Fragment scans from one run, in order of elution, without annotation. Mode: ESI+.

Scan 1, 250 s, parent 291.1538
Top [above 60% of base peak]: 291.1571 | High [25-60%]: 289.1369,278.1005,270.0857,235.0866 | Mid [5-25%]: 288.1347,284.0698,283.0958,279.0638,277.0867,273.1218,269.0705,268.0885,265.0183,260.0914,255.1089,250.1141,247.0907,246.0478,243.0771,236.0915,226.9455,225.0385,219.1015,213.0484,203.0602,201.0701,160.0634

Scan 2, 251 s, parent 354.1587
Top [above 60% of base peak]: 345.1529 | High [25-60%]: 343.1674,325.1653,308.0763,293.0446,278.1438,272.1281,264.1276,263.1268,248.0970,245.1127,236.1015,234.0799,228.0528,210.0820 | Mid [5-25%]: 345.6534,337.1338,313.1643,311.0497,309.1783,307.1516,296.0768,290.1588,288.1253,279.1469,269.2169,258.9322,249.0998

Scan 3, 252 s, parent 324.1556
Top [above 60% of base peak]: 306.1458,264.1321,210.0879 | High [25-60%]: 324.1576,278.1526,265.1344,249.1087,248.1040,234.0878 | Mid [5-25%]: 307.1438,288.1349,272.0986,262.1161,250.1142,247.0947,246.1161,237.1043,236.1085,235.0951,228.0993,223.0962,222.0911,221.0798,220.1112,212.0911,211.0879,198.0876,182.0918

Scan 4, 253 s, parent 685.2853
Top [above 60% of base peak]: 362.1323,346.1357 | High [25-60%]: 363.1363,347.1419 | Mid [5-25%]: 683.3277,628.1529,607.2045,596.1708,531.7050,527.2906,494.1604,460.1537,444.1107,442.1810,441.1762,418.2132,391.1805,386.1450,378.1821,371.1535,364.1364,353.1508,344.1161,341.1292,325.2238,315.0737,279.0943,272.1212

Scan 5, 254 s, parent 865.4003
Top [above 60% of base peak]: 865.4010 | Mid [5-25%]: 527.2800,441.6865,441.1820 | Low [below 5%]: 863.8983,863.4025,862.9216,862.3970,861.3942,609.2164,607.2008,585.2803,572.1479,528.2810,523.1534,442.1823,367.1899,365.2137,346.1534,345.1486,325.2262,311.0569,308.1533,304.1427,293.0463,272.1239,270.0724,209.1032

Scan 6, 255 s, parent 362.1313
Top [above 60% of base peak]: 250.0465 | High [25-60%]: 362.1314 | Mid [5-25%]: 346.1388,251.0477 | Low [below 5%]: 360.2491,360.1449,344.1324,329.6771,326.0533,318.0606,316.1319,310.1768,293.1554,285.1220,280.1265,279.1352,268.7047,268.1266,265.0748,263.1433,262.1304,239.0601,233.9514,233.1915,233.0282,222.1218,213.0391,179.0732

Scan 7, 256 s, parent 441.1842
Top [above 60% of base peak]: 441.1841,272.1249 | Mid [5-25%]: 367.1740,353.1555,343.1777,325.1656,307.1557,307.0882,293.1234,293.0501,270.0670,261.0562 | Low [below 5%]: 439.2556,432.6799,377.0824,354.1496,353.6584,344.1750,335.0593,311.0612,308.0889,275.0378,273.1236,271.0714,263.1201,260.0879,249.0542,209.1060

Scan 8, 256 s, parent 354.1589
Top [above 60% of base peak]: 272.1242 | High [25-60%]: 325.1634,293.0522,264.1265,219.0487 | Mid [5-25%]: 351.1811,346.1515,345.6559,345.1538,343.1798,337.1808,336.1493,311.0621,309.1758,307.1543,305.1547,292.1689,290.1508,275.0415,273.1182,263.1249,255.1281,249.1274,228.0516,223.2051,223.0864,217.0359,210.0865

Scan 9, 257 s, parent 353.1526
Top [above 60% of base peak]: 272.1248 | Mid [5-25%]: 353.1482,351.2035,345.1540,343.1755,325.1661,311.0658,308.1575,307.1523,293.0470,292.1635,273.1281,264.1288,263.1267,219.0449 | Low [below 5%]: 345.6534,344.1772,329.0755,312.0598,305.1428,289.1491,278.1454,275.1364,248.1250,235.0975,228.0543,222.0896,176.0239

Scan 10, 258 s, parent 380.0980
Top [above 60% of base peak]: 380.0995,344.1197 | Mid [5-25%]: 378.1784,377.2756,377.1788,360.1733,354.0952,345.1318,341.1561,335.1085,326.1056,323.1608,304.1344,301.0623,289.1098,278.1623,277.1259,276.1303,274.1130,264.1370,262.1136,261.1078,252.1025,234.0925,224.0677,219.0638,210.0897 | Low [below 5%]: 286.1207

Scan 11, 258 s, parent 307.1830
Top [above 60% of base peak]: 307.1841,305.1856 | High [25-60%]: 304.1861,288.1411,276.1537,275.1237,272.0588,234.1034,221.1091,208.0884,207.0858,169.0742 | Mid [5-25%]: 290.1468,289.1786,288.2429,273.1172,269.0182,267.0979,248.0115,247.1116,244.0974,237.0916,237.0229,233.0941,230.0869,209.1032,184.0376,179.0207

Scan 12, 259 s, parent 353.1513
Top [above 60% of base peak]: 272.1249 | High [25-60%]: 292.1666,273.1219 | Mid [5-25%]: 350.1890,343.1746,339.1469,335.0991,333.1050,332.1084,325.1664,307.1548,293.1664,293.0362,290.1443,289.1362,280.1636,277.1422,274.1177,271.1170,269.0496,263.1268,251.1260,248.1032,236.1060,231.0886,223.0348,219.0415,197.0816

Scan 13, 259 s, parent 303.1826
Top [above 60% of base peak]: 303.1834 | High [25-60%]: 247.1190,233.1045 | Mid [5-25%]: 273.1309,261.1318,260.1242,259.1212,248.1239,246.1023,245.1042,234.1087,221.0975,220.0925,219.0902,218.0912 | Low [below 5%]: 276.1481,275.1498,274.1398,262.1328,258.0975,257.1042,249.1271,244.0981,243.1002,235.1157,232.0901,209.1032,207.0847

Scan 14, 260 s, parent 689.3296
Top [above 60% of base peak]: 689.3290 | Mid [5-25%]: 687.3249,527.2759,409.1198,377.1732,362.1333,353.1538,324.1065,311.1259,307.1730,305.1659,304.1231,303.1771,289.1268,288.1323,273.1199,234.1126 | Low [below 5%]: 686.3564,684.8934,498.2072,393.1674,373.1363,367.1713,353.6502,349.2006,326.1136,321.1295,320.1224

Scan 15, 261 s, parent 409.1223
Top [above 60% of base peak]: 409.1249 | High [25-60%]: 373.1483,355.1379,288.1367,273.1104 | Mid [5-25%]: 407.2350,383.2251,374.1549,356.1357,347.1692,340.1118,328.1317,327.1419,306.1411,292.0826,290.1413,289.1407,275.1133,274.1116,272.1073,270.0934,264.1020,263.0913,258.0859,247.1026,210.0837 | Low [below 5%]: 261.1436,245.1148

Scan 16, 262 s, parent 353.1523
Top [above 60% of base peak]: 272.1254 | High [25-60%]: 325.1639 | Mid [5-25%]: 353.1481,343.1741,326.1658,307.1545,293.0473,289.1413,273.1229,263.1163 | Low [below 5%]: 344.1801,311.0624,308.1531,274.1210,271.1266,235.1096,223.2006,219.0461

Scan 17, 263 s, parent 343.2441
Top [above 60% of base peak]: 240.2318 | Mid [5-25%]: 327.2029,291.1711,241.2333 | Low [below 5%]: 341.1481,334.0667,328.2053,326.2296,311.2495,311.1708,309.1842,299.1670,292.1804,286.0932,283.1573,266.1299,264.1331,261.0793,242.2430,240.1283,227.1246,222.0458,209.0755,205.1217,194.0814,193.0349,166.0377,143.0410

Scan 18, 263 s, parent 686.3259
Top [above 60% of base peak]: 353.1518 | High [25-60%]: 527.2783,353.6519,272.1258 | Mid [5-25%]: 686.3232,354.1540,325.2330 | Low [below 5%]: 605.7938,605.2977,528.2805,365.2258,354.6508,343.1745,273.1277,263.1211,209.1090

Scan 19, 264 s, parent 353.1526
Top [above 60% of base peak]: 272.1244 | Mid [5-25%]: 343.1753,325.1658,307.1577,273.1255,263.1221 | Low [below 5%]: 353.1553,344.1793,326.1734,311.0670,293.0552,235.1069

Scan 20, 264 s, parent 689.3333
Top [above 60% of base peak]: 689.3334 | Mid [5-25%]: 527.2780,353.1508,272.1253 | Low [below 5%]: 687.3394,686.8243,686.3256,605.2685,546.2107,529.2800,528.2817,409.1239,373.1513,366.2253,365.2230,355.1445,354.1530,353.6532,343.1687,288.1339,273.1219,209.1154

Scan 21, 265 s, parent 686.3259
Top [above 60% of base peak]: 527.2769,353.1492,272.1244 | High [25-60%]: 686.3277,409.1223,353.6547 | Mid [5-25%]: 684.3103,675.4008,621.3768,547.2208,546.2305,528.2780,411.1257,410.1257,377.1765,373.1501,369.1242,365.2192,355.1510,348.1424,347.0847,345.1585,343.1749,333.1679,325.2321,323.1796,288.1366,247.1367

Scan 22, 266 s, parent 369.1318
Top [above 60% of base peak]: 288.1354 | High [25-60%]: 274.1192,273.1135 | Mid [5-25%]: 326.1068,325.1165,324.1107,289.1385,272.1036,260.1383,258.0866,249.1124,248.1032,246.1101,245.1179,234.0884,210.0872 | Low [below 5%]: 305.1563,290.1411,282.0672,275.1201,268.0480,259.0949,247.1014,244.0985,235.0917,233.1174,230.1021,220.0721

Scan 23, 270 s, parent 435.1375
Top [above 60% of base peak]: 288.1364,273.1111 | High [25-60%]: 315.0293,306.0923,278.0716,269.0331,243.0486 | Mid [5-25%]: 333.0369,324.0741,317.0265,316.0257,307.1095,297.0856,290.1444,289.1389,287.0656,284.0916,276.0914,274.1158,260.1414,258.0879,251.0205,245.1200,233.0091,225.0412,213.0696,210.0881,207.0288

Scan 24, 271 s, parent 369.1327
Top [above 60% of base peak]: 288.1368 | High [25-60%]: 324.1079,273.1115 | Mid [5-25%]: 367.1533,331.1761,326.1132,325.1107,289.1373,275.1207,274.1193,272.1010,260.1332,258.0897,249.1094,247.0966,245.1162,238.1113,234.0888,210.0873 | Low [below 5%]: 339.0678,270.0660,268.0436,259.0941,248.1025,246.1109,243.0553,235.0889,231.0993

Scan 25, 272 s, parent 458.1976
Top [above 60% of base peak]: 458.1973 | Low [below 5%]: 447.1956,422.2185,412.1086,345.2032,341.1547,333.2167,328.1308,327.1347,326.1274,306.1278,293.1400,293.0572,291.1512,290.1508,289.1377,288.1339,286.1447,282.0535,278.1473,272.1241,271.0930,251.0698,248.1019,246.1212,233.0709,208.0812,198.0842

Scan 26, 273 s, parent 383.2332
Top [above 60% of base peak]: 383.2352 | High [25-60%]: 264.1253 | Mid [5-25%]: 381.2125,381.1304,343.1714,341.1355,339.0659,325.1703,323.1324,321.0648,311.0611,293.0495,275.0429,273.1118,272.1224,270.0362,269.0335,255.1189,251.0263,249.0779,243.0543,236.0990,225.0417,217.0399,205.0889,156.0364 | Low [below 5%]: 329.0557,237.1031

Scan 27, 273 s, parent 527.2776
Top [above 60% of base peak]: 527.2762 | Mid [5-25%]: 525.2643,508.2688,325.0549,272.1252,264.1275 | Low [below 5%]: 517.2808,511.2824,509.2834,508.7703,367.2319,365.2253,325.1618,311.0590,309.1737,307.0491,305.1706,304.1812,293.0513,275.0461,273.1297,271.1205,269.0315,265.1299,263.1181,255.1239,235.1029,217.1887

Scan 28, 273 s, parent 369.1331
Top [above 60% of base peak]: 288.1352 | High [25-60%]: 324.1134,274.1190,273.1143 | Mid [5-25%]: 367.1529,326.1085,325.1103,305.1578,289.1382,275.1176,272.1054,260.1381,258.0926,256.1115,249.1151,248.1005,247.0967,245.1182,234.0902,233.1312,230.1103,210.0869 | Low [below 5%]: 331.1700,270.1297,262.1211,261.1150,259.0953,235.0883

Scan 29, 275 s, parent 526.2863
Top [above 60% of base peak]: 264.1275 | High [25-60%]: 304.1828,272.1249 | Mid [5-25%]: 517.7825,517.2716,509.2785,508.7804,508.2740,417.1755,365.2267,325.0544,311.0633,309.1793,305.1753,293.0554,283.0736,273.1296,271.1234,265.1371,243.0670,235.2002,156.0341 | Low [below 5%]: 524.2663,391.1620,382.1664,291.1621,251.0195,235.1091

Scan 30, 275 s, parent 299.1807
Top [above 60% of base peak]: 299.1817 | Mid [5-25%]: 289.0118,284.0383,277.9469,264.1266,258.9618,251.0223,249.1171,248.0970,245.0988,236.1272,235.1326,230.0772,225.0385,222.1218,222.0204,221.1395,220.1123,211.0926,210.0852,208.9926,205.0944,201.0520,191.0649,186.0811,181.0748,178.0765,167.0496

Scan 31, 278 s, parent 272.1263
Top [above 60% of base peak]: 270.1067,269.1019,269.0287,261.1360,261.0587,257.1391,247.0988,246.0178,244.1019,243.0628,241.1190,238.9138,235.1033,233.0925,232.1025,231.0683,229.1017,227.0548,212.1004,209.0425,207.0435,193.0526,180.0298,175.0695,164.0232,159.0488,155.0308 | High [25-60%]: 167.0413

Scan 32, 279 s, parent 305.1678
Top [above 60% of base peak]: 305.1690 | High [25-60%]: 278.1063,276.0478,259.1157,232.0984,228.0704,210.0699,180.0555 | Mid [5-25%]: 303.1510,295.0543,291.0419,288.1323,288.0481,286.9456,285.0052,269.0287,261.1006,260.1325,256.0873,245.0869,243.0572,238.1332,231.0451,226.0341,224.0451,204.1734,199.0325,182.0368

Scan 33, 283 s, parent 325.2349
Top [above 60% of base peak]: 312.1536,311.0359,303.1273,298.0985,291.0527,282.1927,280.1460,278.0531,275.0516,272.1114,253.1477,249.1472,247.1289,223.2064,223.1300,207.0985,197.0499 | High [25-60%]: 309.2958,302.1846,292.1740,270.0229,268.0363,251.0223,234.1993,234.0879,225.0480,224.0749,185.0682

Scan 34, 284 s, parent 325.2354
Top [above 60% of base peak]: 295.1014,282.1860,276.0478,268.1227,228.1667,227.1700,203.1363 | High [25-60%]: 323.2022,320.9507,312.1724,311.1034,298.1645,294.1932,280.1693,274.0814,257.0369,255.1191,250.9617,250.1242,248.1220,243.0771,233.1817,224.1023,217.0869,214.0825,184.0723,183.1308,156.0723

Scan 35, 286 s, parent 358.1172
Top [above 60% of base peak]: 304.1283,272.1183,228.0608 | High [25-60%]: 329.1729,321.0307,312.1260,305.1327,298.0849,294.0839,289.1114,288.1306,270.0439,248.0517,247.0912,245.1916,219.1675,213.1043 | Mid [5-25%]: 306.0978,279.1810,268.1302,247.1590,224.0546,223.1967,215.0629,212.0198,210.0482,199.0684,179.1670

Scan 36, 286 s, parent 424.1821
Top [above 60% of base peak]: 272.1228 | High [25-60%]: 343.1635,325.1569,307.1545,290.0833 | Mid [5-25%]: 422.1996,421.1285,403.2023,387.1172,363.1245,331.0835,317.0910,301.1107,300.0497,299.0833,291.0806,286.1364,273.1324,266.0740,263.1227,242.0347,240.1146,235.0475,233.0618,224.2073,213.0391,202.0385,200.0590

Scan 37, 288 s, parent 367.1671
Top [above 60% of base peak]: 286.1405 | High [25-60%]: 353.1955 | Mid [5-25%]: 367.1648,364.2591,354.1927,336.1906,335.1910,311.0731,304.1270,282.1844,277.1342,269.0381,237.0967,223.1051,214.1189,205.1108,198.0893,189.0174 | Low [below 5%]: 364.1935,349.1227,330.1581,322.9523,288.1566,287.8318,217.0252,207.1077,197.0499,168.0893

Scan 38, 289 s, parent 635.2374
Top [above 60% of base peak]: 635.2375 | Mid [5-25%]: 371.2060,353.1971,335.1863,282.9763,264.9673 | Low [below 5%]: 618.2391,617.2274,599.2198,576.2148,575.2116,525.1804,508.1883,507.1886,410.2236,409.2242,375.0254,372.2112,367.1714,357.0108,355.2001,354.1998,346.1377,339.0022,336.1883,300.9899,246.9542,201.0021

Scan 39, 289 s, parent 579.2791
Top [above 60% of base peak]: 579.2760,279.2299,251.2357 | High [25-60%]: 353.2588,261.2184 | Mid [5-25%]: 577.3154,576.2768,543.2433,376.1394,367.1587,360.1061,357.1602,354.2711,352.1563,345.1646,325.1649,318.1505,311.1012,281.2404,280.2333,265.0373,252.2363,243.2068,233.2182,183.1347 | Low [below 5%]: 561.2740,362.0832,305.1617

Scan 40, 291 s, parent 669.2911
Top [above 60% of base peak]: 346.1367 | High [25-60%]: 347.1392 | Mid [5-25%]: 667.3292,666.9158,666.4133,635.2385 | Low [below 5%]: 665.3181,633.3564,580.2885,509.2632,507.1913,400.1565,361.1909,357.2208,349.1824,344.1406,327.2463,325.2307,318.1497,293.1501,236.0651

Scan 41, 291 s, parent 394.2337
Top [above 60% of base peak]: 330.2365 | High [25-60%]: 394.2344,331.2405 | Mid [5-25%]: 392.2101,303.2050,218.1120 | Low [below 5%]: 379.2114,369.1255,362.0806,336.1971,328.9924,324.1219,319.9807,318.9781,305.1010,299.1409,297.9884,287.1076,282.1392,271.0924,264.0956,263.1054,250.0234,247.1534,246.1501,221.0780,176.1000,145.0813

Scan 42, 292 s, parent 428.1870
Top [above 60% of base peak]: 425.2092 | High [25-60%]: 428.1865,426.2123 | Mid [5-25%]: 392.2139,312.1526,276.1665,257.0963 | Low [below 5%]: 399.1422,325.1600,313.1452,311.1366,258.0979,233.1110,194.0903

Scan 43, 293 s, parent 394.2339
Top [above 60% of base peak]: 330.2355 | High [25-60%]: 394.2333 | Mid [5-25%]: 331.2385,303.2116 | Low [below 5%]: 392.2249,380.2206,379.2140,350.1478,332.1392,319.0965,316.2099,304.2270,274.1579,256.1115,204.0914

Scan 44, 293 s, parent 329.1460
Top [above 60% of base peak]: 325.1629,282.1841,272.1187 | High [25-60%]: 313.0978,307.1566,298.0812,277.0973,273.1218,264.1656,258.0472,217.0306,215.0536 | Mid [5-25%]: 309.1819,287.2157,283.2002,278.0744,261.1205,257.0982,254.1528,243.0624,230.1256,227.0415,226.1181,211.0897,201.0624,194.0104,170.9978,149.1273

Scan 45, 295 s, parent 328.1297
Top [above 60% of base peak]: 325.1664,282.1837 | High [25-60%]: 326.1744,307.1524,289.1419,283.1864,239.0649,235.1014,216.1404,161.1348 | Mid [5-25%]: 308.1645,286.0824,284.1953,270.9770,264.1667,263.1295,262.1619,256.1791,255.1296,247.0888,245.8979,224.1405,223.1967,217.0986,212.1047,185.0335,160.0714,143.0970

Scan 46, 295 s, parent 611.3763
Top [above 60% of base peak]: 573.3113,355.1401,343.1737 | High [25-60%]: 609.2645,576.3601,483.2646,481.2405,465.2434,361.1890,356.1371,345.1903,330.1589,328.1240,309.2091,307.1572,233.0647,215.0568,197.0488 | Mid [5-25%]: 608.3229,471.2356,467.2535,417.7154,367.1808,353.1807,327.1925,325.1760,322.1407,247.0994

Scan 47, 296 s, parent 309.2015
Top [above 60% of base peak]: 309.1999 | High [25-60%]: 264.1747,249.1539 | Mid [5-25%]: 307.1729,293.0555,292.2285,291.1833,276.0975,266.1299,263.1640,262.1134,254.0816,251.1132,250.1089,240.1300,239.1081,238.7534,238.1080,235.2891,234.1269,233.1136,231.1145,228.0512,226.1395,221.0822,219.0663,211.0986,183.0186

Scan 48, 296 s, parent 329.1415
Top [above 60% of base peak]: 307.1520,282.1822 | High [25-60%]: 327.1959,325.1716,310.0811,272.1208 | Mid [5-25%]: 323.6630,289.1486,288.1286,287.1400,286.0981,283.1869,271.1298,269.0914,263.1123,261.0755,248.2023,242.1239,232.9968,232.0637,230.0095,227.0319,226.1587,221.0590,212.0971,208.9649,204.0368,198.0803

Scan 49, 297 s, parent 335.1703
Top [above 60% of base peak]: 325.1671,307.1551 | High [25-60%]: 326.1623,272.1231 | Mid [5-25%]: 333.1947,332.2632,304.1270,294.9307,292.1618,289.1479,281.1229,280.1268,276.9034,271.1369,269.0705,259.1362,258.8967,258.1078,257.1005,246.1478,241.0562,235.0349,224.2081,223.1994,217.0963,202.0475,185.0121,169.0079

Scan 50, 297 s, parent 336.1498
Top [above 60% of base peak]: 325.1630,307.1525 | High [25-60%]: 333.2071,308.1561,289.1400,272.1255,263.1226,251.1179,223.2055 | Mid [5-25%]: 326.1815,312.9262,311.0022,288.9901,288.1888,280.1725,276.1677,271.1410,253.0361,245.0190,243.0871,239.0879,238.0920,235.1003,221.0341,209.0479,206.9976,199.0296,158.0615

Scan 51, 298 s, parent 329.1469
Top [above 60% of base peak]: 325.1650,307.1589 | High [25-60%]: 282.1796 | Mid [5-25%]: 327.1922,305.1283,297.1308,293.0504,289.1556,283.1749,276.1007,272.1263,271.1419,263.1221,257.1325,244.1173,239.1336,235.1191,229.1885,221.1159,219.1139,219.0514,209.0438,202.8094,197.0410,187.0071,175.0779,171.0360,144.0874

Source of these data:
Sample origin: Cyanobacteria
MS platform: microTOF LC
Study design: Extracts of freshwater cyanobacteria strains from a culture collection were profiled by LC-MS. Crude extracts and selected fractions (75% and 100% MeOH) after C8 chromatography were analysed. No explicit comparison is designed.
Preparation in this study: Crude extracts and 75% and 100% MeOH fractions after C8 chromatography; analysed by LC-MS on a microTOF LC instrument.
Run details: setting: freshwater; material: culture extract; method: microTOF LC
Study: Freshwater Cyanobacteria Crudes and Fractions University of Hawaii at Manoa
Repository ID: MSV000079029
